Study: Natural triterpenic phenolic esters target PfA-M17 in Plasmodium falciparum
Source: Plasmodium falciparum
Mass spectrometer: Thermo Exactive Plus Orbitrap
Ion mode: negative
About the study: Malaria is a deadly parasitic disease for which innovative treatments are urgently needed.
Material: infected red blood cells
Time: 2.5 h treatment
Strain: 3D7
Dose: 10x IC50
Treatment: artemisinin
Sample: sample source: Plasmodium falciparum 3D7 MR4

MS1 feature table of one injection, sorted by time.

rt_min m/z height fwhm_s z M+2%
14.61 127.076 1.9e6 25 1 -
14.62 401.336 1.0e6 26 - -
14.62 345.238 4.4e5 25 - -
14.62 228.123 4.2e5 12 - -
14.62 205.071 3.8e5 6 - -
14.63 208.133 2.8e6 10 1 -
14.63 258.206 6.6e5 16 1 -
14.64 217.070 4.0e6 2 - -
14.65 170.081 3.5e5 13 - -
14.66 244.154 2.1e6 22 - -
14.66 302.159 4.9e5 13 - -
14.67 359.253 2.1e6 22 1 -
14.67 216.123 4.2e5 20 - -
14.70 280.131 7.9e5 20 - -
14.71 355.259 3.5e6 9 1 2
14.71 275.149 4.6e5 68 - -
14.71 354.191 4.5e5 6 1 -
14.71 383.290 3.9e5 11 1 -
14.72 159.102 3.4e6 5 - -
14.72 284.222 1.0e6 12 - -
14.72 187.060 8.8e5 5 - -
14.72 350.196 5.2e5 7 1 -
14.72 335.209 5.2e5 19 1 -
14.72 366.190 3.8e5 5 1 -
14.74 242.139 7.5e5 19 1 -
14.75 299.232 9.6e5 22 - -
14.75 341.243 7.2e5 59 - -
14.76 141.016 2.4e6 61 - -
14.77 343.258 4.1e5 45 1 -
14.78 170.118 1.2e6 50 - -
14.78 169.047 1.0e6 45 - -
14.79 198.112 9.7e5 28 1 -
14.79 300.216 5.2e5 18 1 -
14.79 188.092 4.4e5 6 - -
14.80 230.138 1.3e6 6 1 -
14.82 173.081 3.9e6 9 - -
14.82 143.071 2.8e6 10 1 -
14.82 305.043 1.8e6 5 1 5
14.82 143.107 6.6e5 9 - -
14.83 282.206 3.9e6 9 1 -
14.83 187.096 2.7e6 20 1 -
14.83 344.223 4.1e5 7 1 45
14.84 459.342 4.2e5 6 1 -
14.85 358.222 5.8e5 9 1 -
14.85 265.126 3.6e5 8 - -
14.86 343.097 8.3e5 7 1 -
14.86 221.119 8.1e5 6 - -
14.86 404.263 5.7e5 8 1 -
14.87 392.264 2.4e6 7 1 -
14.87 203.109 1.1e6 9 1 33
14.87 333.190 1.0e6 7 1 -
14.87 241.104 9.7e5 6 1 -
14.87 327.197 6.5e5 5 1 -
14.87 357.047 4.3e5 7 - -
14.88 158.090 4.0e6 3 1 -
14.88 315.180 1.6e6 5 1 -
14.88 159.117 5.7e5 3 - -
14.88 159.107 4.7e5 7 - -
14.88 225.160 4.1e5 11 - -
14.88 159.158 3.7e5 7 - -
14.89 317.195 7.5e5 8 1 -
14.89 224.128 4.8e5 12 - -
14.89 159.047 4.7e5 7 - -
14.89 186.076 4.5e5 6 - -
14.90 159.105 2.0e6 3 1 -
14.90 384.237 1.7e6 7 1 -
14.90 258.133 4.1e5 27 - -
14.92 386.253 2.3e6 6 1 -
14.92 139.076 1.0e6 9 - -
14.92 390.248 4.9e5 7 1 -
14.92 113.097 3.5e5 7 - -
14.93 316.211 2.4e6 14 1 -
14.93 264.136 2.0e6 15 1 34
14.93 242.211 1.1e6 11 1 -
14.93 273.181 3.6e5 22 - -
14.94 111.081 3.8e6 6 - -
14.95 226.144 2.3e6 7 1 -
14.96 286.165 1.1e6 7 - -
14.96 174.959 5.8e5 15 - -
14.98 173.081 3.3e6 3 - -
14.99 284.222 2.4e6 7 1 -
14.99 243.170 6.1e5 34 - -
14.99 331.259 5.7e5 8 1 -
14.99 204.123 3.7e5 14 - -
15.02 303.191 2.5e6 13 1 -
15.02 285.253 4.0e5 10 1 -
15.03 191.019 2.8e6 5 - -
15.03 345.274 2.6e6 9 1 -
15.03 144.066 1.3e6 2 1 -
15.06 320.061 6.4e5 5 1 -
15.06 374.253 4.4e5 9 1 -
15.06 403.251 3.5e5 8 - -
15.07 258.206 9.7e5 11 1 -
15.07 406.243 7.5e5 9 1 -
15.07 247.117 7.1e5 7 1 -
15.08 347.169 1.9e6 5 1 -
15.08 371.026 4.4e5 6 - -
15.08 372.201 3.8e5 8 - -
15.08 418.243 3.6e5 9 1 -
15.09 143.071 2.4e6 7 1 22
15.09 402.248 1.6e6 9 - -
15.09 319.175 9.8e5 5 1 -
15.10 225.112 2.3e6 6 1 -
15.10 279.105 3.5e5 9 - -
15.11 188.092 2.2e6 2 - -
15.11 173.085 7.4e5 7 - -
15.12 170.082 2.4e6 2 - -
15.13 175.096 2.1e6 2 - -
15.13 300.180 6.0e5 8 1 -
15.14 174.084 3.4e6 5 - -
15.14 174.959 4.6e5 10 - -
15.15 188.092 3.8e6 5 1 -
15.15 191.091 2.9e6 15 - -
15.15 191.019 2.8e6 9 - -
15.15 214.180 2.8e6 22 - -
15.15 168.102 5.0e5 8 - -
15.16 156.945 3.4e6 24 - -
15.16 287.196 5.4e5 8 1 -
15.19 217.070 3.7e6 5 1 2
15.19 142.123 1.2e6 13 1 -
15.19 256.227 8.9e5 12 1 -
15.19 142.087 6.5e5 8 1 -
15.20 202.107 1.1e6 8 1 -
15.20 189.076 9.5e5 6 1 -
15.20 128.107 5.6e5 6 - -
15.22 159.065 3.0e6 6 1 -
15.25 246.170 3.8e6 2 - -
15.25 284.222 3.2e6 7 1 1
15.25 187.096 3.2e6 3 - -
15.25 274.165 2.9e6 8 - -
15.26 191.019 1.9e6 4 - -
15.26 302.232 8.4e5 8 1 5
15.28 137.024 3.6e6 4 1 -
15.28 328.248 2.8e6 10 1 2
15.28 172.097 1.4e6 15 - -
15.28 300.216 9.9e5 7 1 -
15.29 274.165 3.3e6 15 1 -
15.29 481.975 1.8e6 5 1 -
15.29 169.086 5.7e5 6 1 -
15.30 154.123 3.2e6 3 - -
15.30 282.146 1.8e6 3 - -
15.30 247.173 1.8e6 3 - -
15.30 171.066 1.1e6 6 1 -
15.32 137.024 3.5e6 3 - -
15.32 203.091 5.6e5 16 1 -
15.33 230.138 6.4e5 9 1 -
15.33 137.060 4.5e5 9 1 -
15.34 182.118 6.8e5 9 1 -
15.35 290.159 1.1e6 8 1 -
15.35 266.115 5.6e5 7 1 34
15.36 282.146 3.7e6 3 - -
15.37 375.248 4.5e5 8 1 -
15.38 226.144 3.8e6 6 1 -
15.38 286.165 1.5e6 14 1 -
15.38 200.128 5.5e5 17 1 -
15.38 406.279 5.4e5 13 1 -
15.39 306.191 2.6e6 11 1 -
15.39 420.258 9.4e5 15 1 -
15.39 162.981 6.6e5 6 - -
15.39 334.222 4.0e5 12 1 -
15.39 392.264 3.8e5 13 1 -
15.40 185.081 2.8e6 3 - -
15.40 390.248 2.3e6 6 1 -
15.40 372.237 3.7e5 7 1 -
15.41 521.981 1.3e6 6 1 -
15.41 300.180 7.5e5 11 1 -
15.42 491.331 5.4e5 6 - -
15.42 432.258 5.3e5 6 1 -
15.42 168.102 4.6e5 10 1 -
15.43 158.118 2.7e6 11 1 -
15.43 440.914 2.4e6 5 1 3
15.43 286.932 4.1e5 6 - -
15.43 166.974 1.0e6 5 - -
15.43 530.909 3.8e5 3 - -
15.45 246.176 4.0e5 5 - -
15.49 208.133 7.2e5 6 - -
15.50 345.238 1.3e6 17 1 -
15.50 141.091 9.6e5 9 - -
15.50 135.044 6.8e5 3 - -
15.50 258.170 4.9e5 10 1 -
15.50 302.196 4.2e5 20 1 -
15.54 681.949 1.8e6 6 1 5
15.55 426.020 5.1e5 6 1 -
15.56 300.253 1.2e6 10 1 -
15.56 527.968 7.1e5 6 1 4
15.56 703.931 4.0e5 6 1 5
15.57 397.305 3.5e5 16 - -
15.58 480.980 7.2e5 6 1 -
15.60 288.144 4.4e5 7 1 -
15.60 285.253 4.0e5 16 1 -
15.61 357.274 5.7e5 12 1 -
15.61 314.196 3.7e5 21 1 -
15.62 411.394 7.4e5 9 1 4
15.63 283.238 4.2e5 14 1 -
15.65 533.415 4.1e5 12 1 7
15.65 386.253 3.9e5 6 1 -
15.65 489.991 3.8e5 6 1 -
15.67 404.263 2.4e6 6 1 2
15.69 298.237 3.0e6 7 1 -
15.69 545.415 6.3e5 7 1 5
15.74 256.227 2.2e6 8 1 1
15.77 258.133 3.6e5 7 1 -
15.79 355.331 6.7e5 19 1 -
15.80 415.352 2.1e6 21 1 3
15.80 300.180 5.0e5 10 1 -
15.81 391.308 5.8e5 20 1 34
15.81 332.206 5.5e5 10 1 -
15.84 272.222 1.4e6 7 1 -
15.86 401.337 6.2e5 25 - -
15.91 270.206 1.5e6 10 1 -
15.94 329.243 5.7e5 15 1 -
15.95 286.165 5.3e5 9 1 -
15.95 260.185 3.8e5 16 1 -
15.96 356.206 7.6e5 8 1 -
15.96 296.185 6.5e5 9 1 -
15.97 300.217 7.5e5 15 - -
15.98 268.227 9.9e5 10 1 -
16.00 254.211 8.1e5 8 1 -
16.01 343.259 5.4e5 12 1 -
16.01 302.196 4.4e5 9 1 -
16.01 304.175 4.1e5 7 1 -
16.02 274.165 1.9e6 17 1 -
16.02 339.300 4.3e5 8 1 -
16.04 399.321 9.1e5 10 1 2
16.05 375.248 3.9e5 7 1 -
16.10 284.222 5.6e5 9 1 -
16.11 256.227 1.2e6 7 1 -
16.13 273.181 9.5e5 7 1 -
16.21 432.258 7.4e5 7 1 3
16.22 319.211 1.5e6 5 1 -
16.26 456.295 5.7e5 7 1 -
16.27 286.237 3.9e6 9 1 1
16.27 388.269 4.1e5 12 1 -
16.28 290.196 4.2e5 17 1 -
16.29 261.133 1.9e6 6 1 -
16.30 390.248 4.6e5 8 1 -
16.32 533.415 7.1e5 8 1 5
16.32 387.285 9.0e5 12 1 -
16.32 448.290 7.8e5 5 1 -
16.33 476.368 1.9e6 9 1 4
16.33 282.146 1.1e6 11 - -
16.33 270.170 5.2e5 8 1 -
16.33 350.217 3.6e5 10 - -
16.33 418.279 3.6e5 6 1 -
16.36 287.196 2.3e6 11 1 -
16.36 397.305 1.9e6 10 1 -
16.36 315.227 3.8e5 14 - -
16.37 284.143 3.8e5 11 - -
16.38 385.269 1.2e6 6 1 -
16.39 386.253 3.5e5 8 1 -
16.40 515.404 6.6e5 8 1 4
16.40 517.420 3.6e5 17 1 -
16.44 268.227 2.7e6 7 1 1
16.44 270.242 1.5e6 8 1 -
16.45 299.232 4.4e5 18 1 -
16.46 296.185 1.4e6 7 1 -
16.50 314.196 1.5e6 8 1 -
16.50 296.221 4.3e5 9 1 -
16.52 258.170 3.0e6 7 1 4
16.52 420.258 1.3e6 6 1 4
16.52 259.165 1.0e6 12 1 -
16.56 395.290 8.1e5 6 1 -
16.57 459.306 2.6e6 7 1 4
16.57 264.243 8.1e5 12 1 -
16.57 498.353 5.3e5 8 1 -
16.57 472.300 4.7e5 6 - -
16.57 440.311 4.5e5 6 1 -
16.57 447.305 4.3e5 6 1 -
16.57 425.264 3.7e5 6 1 -
16.59 570.446 7.4e5 7 1 7
16.59 266.175 5.6e5 8 1 -
16.61 357.310 3.0e6 15 1 2
16.61 285.217 4.8e5 16 1 -
16.62 279.206 4.4e5 8 1 -
16.64 345.238 1.1e6 20 1 -
16.64 393.287 3.6e5 17 - -
16.66 547.430 2.4e6 8 1 6
16.66 272.185 7.0e5 12 1 -
16.66 586.477 6.1e5 7 1 7
16.66 302.195 5.8e5 12 1 -
16.66 528.435 5.8e5 7 1 6
16.66 658.571 5.4e5 7 1 12
16.66 513.425 3.6e5 7 1 -
16.67 289.164 5.7e5 16 - -
16.70 545.414 6.1e5 7 1 -
16.71 300.244 3.9e5 8 - -
16.76 344.242 5.2e5 11 1 -
16.77 258.133 5.6e5 8 - -
16.79 332.260 4.1e5 7 1 -
16.80 343.258 9.8e5 18 1 -
16.80 559.393 6.7e5 10 1 6
16.80 413.336 4.7e5 13 1 -
16.82 300.262 6.2e5 4 - -
16.83 300.243 7.5e5 6 - -
16.84 533.414 3.8e5 9 - -
16.85 601.513 1.5e6 6 1 8
16.86 314.196 1.7e6 9 1 -
16.89 459.378 1.8e6 7 1 4
16.89 544.430 4.8e5 7 1 5
16.89 445.362 4.4e5 9 1 -
16.91 314.268 6.9e5 8 1 -
16.96 529.419 2.2e6 7 1 5
16.96 515.404 5.4e5 8 1 -
16.97 387.285 1.1e6 8 1 -
16.97 285.253 8.5e5 17 1 -
16.97 388.269 3.7e5 10 1 -
16.98 264.136 5.6e5 9 1 32
16.98 345.274 4.7e5 27 1 -
16.98 426.104 4.0e5 9 1 -
16.98 403.279 3.5e5 6 1 -
17.00 316.211 1.7e6 11 1 -
17.00 457.326 4.2e5 6 1 -
17.01 499.409 3.1e6 8 1 5
17.01 252.196 6.9e5 8 1 -
17.02 429.367 2.3e6 17 1 3
17.03 513.388 2.8e6 8 1 5
17.03 355.295 6.2e5 12 1 -
17.04 261.133 2.4e6 7 1 -
17.04 443.347 1.1e6 11 1 4
17.05 531.399 5.5e5 11 - -
17.08 359.253 2.1e6 11 1 2
17.08 284.213 4.3e5 7 - -
17.09 284.230 4.1e5 6 1 -
17.09 299.232 4.0e5 24 1 -
17.10 318.190 4.3e5 10 1 -
17.11 351.263 6.0e5 11 1 -
17.11 285.189 4.1e5 8 - -
17.13 355.258 7.6e5 11 1 -
17.14 284.187 2.3e6 7 - -
17.15 497.394 7.7e5 7 1 5
17.15 300.217 4.9e5 17 1 -
17.15 513.424 3.6e5 9 1 -
17.16 483.414 1.2e6 6 1 5
17.16 332.260 9.4e5 16 1 -
17.19 284.257 1.1e6 8 1 -
17.19 302.159 7.1e5 8 1 -
17.19 457.326 3.4e5 8 1 -
17.21 256.154 1.3e6 9 1 -
17.21 487.300 3.8e5 6 1 -
17.25 258.170 8.9e5 9 1 -
17.28 397.305 3.6e6 11 1 2
17.29 337.285 4.6e5 11 1 -
17.29 260.185 3.5e5 11 1 -
17.30 368.183 6.5e5 6 1 32
17.31 332.206 3.0e6 6 1 -
17.34 278.175 2.5e6 10 1 -
17.34 271.238 6.9e5 12 1 -
17.34 331.259 3.5e5 15 - -
17.35 545.342 1.5e6 5 1 5
17.35 338.196 1.2e6 6 1 -
17.35 286.201 6.3e5 12 1 6
17.36 491.310 9.1e5 5 1 6
17.36 420.285 3.5e5 7 1 -
17.37 399.321 2.8e6 12 1 3
17.37 441.295 1.4e6 9 1 4
17.37 339.300 1.0e6 13 1 -
17.37 425.300 4.9e5 7 1 -
17.38 552.436 1.6e6 6 1 6
17.38 459.305 9.6e5 8 1 -
17.38 499.300 3.9e5 6 1 -
17.38 371.253 3.6e5 8 1 -
17.39 353.279 2.8e6 7 1 2
17.39 425.264 1.9e6 5 1 3
17.39 353.047 1.3e6 6 1 5
17.39 566.414 4.1e5 6 1 -
17.39 410.073 3.8e5 7 1 -
17.41 496.373 7.4e5 6 1 -
17.42 250.180 6.4e5 7 1 -
17.42 439.279 6.3e5 7 - -
17.43 427.315 5.9e5 6 1 23
17.43 343.258 2.4e6 13 1 2
17.43 296.185 1.1e6 7 1 -
17.43 422.301 1.1e6 5 1 -
17.43 457.290 6.3e5 6 1 -
17.43 428.311 6.1e5 9 1 -
17.44 302.232 4.9e5 9 - -
17.44 330.227 4.9e5 8 1 -
17.45 274.201 3.9e6 8 1 -
17.46 356.206 5.4e5 7 1 -
17.46 282.170 4.8e5 7 1 -
17.47 429.368 9.0e5 6 1 -
17.47 485.430 8.7e5 5 1 -
17.47 457.399 5.8e5 7 1 -
17.48 499.409 3.8e6 5 1 5
17.48 332.260 2.0e6 6 1 4
17.48 260.149 1.6e6 5 1 -
17.48 480.415 6.4e5 5 1 -
17.49 316.211 2.5e6 8 1 -
17.49 266.211 7.8e5 6 1 -
17.49 262.165 6.5e5 9 - -
17.49 331.263 4.6e5 6 1 75
17.49 517.419 3.5e5 5 1 -
17.50 395.290 4.3e5 17 1 -
17.52 497.394 3.9e5 8 1 -
17.53 566.451 7.5e5 10 1 -
17.53 624.529 5.6e5 5 1 -
17.55 282.242 1.2e6 7 1 -
17.55 541.347 5.5e5 7 1 -
17.55 434.301 5.2e5 8 1 -
17.55 559.357 3.8e5 10 1 -
